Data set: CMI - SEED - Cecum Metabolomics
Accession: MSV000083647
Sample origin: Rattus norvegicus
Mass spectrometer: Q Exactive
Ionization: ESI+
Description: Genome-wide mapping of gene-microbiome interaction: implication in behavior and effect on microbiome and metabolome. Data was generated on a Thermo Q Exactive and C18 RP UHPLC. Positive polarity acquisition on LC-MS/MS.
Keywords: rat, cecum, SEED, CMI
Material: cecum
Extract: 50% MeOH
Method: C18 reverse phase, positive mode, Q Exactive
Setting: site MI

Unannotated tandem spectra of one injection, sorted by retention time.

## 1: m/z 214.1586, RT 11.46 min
ms2 = [
    (84.0307,9),
    (87.9771,100),
    (173.9883,59),
    (214.1589,88)
]

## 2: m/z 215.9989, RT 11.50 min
ms2 = [
    (56.0001,8),
    (87.9769,100),
    (162.0043,11),
    (173.9880,19)
]

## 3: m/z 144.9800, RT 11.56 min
ms2 = [
    (62.9294,20),
    (103.9556,11),
    (121.9660,100),
    (144.9820,3)
]

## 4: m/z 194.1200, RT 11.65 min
ms2 = [
    (58.0654,11),
    (69.0037,5),
    (87.9770,36),
    (135.0440,56),
    (194.1169,100)
]

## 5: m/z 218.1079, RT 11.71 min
ms2 = [
    (148.1118,8),
    (162.1281,2),
    (176.1437,3),
    (218.1080,100)
]

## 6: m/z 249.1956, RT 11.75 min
ms2 = [
    (80.9481,4),
    (90.9765,20),
    (180.9017,5),
    (190.1588,8),
    (249.1957,100)
]
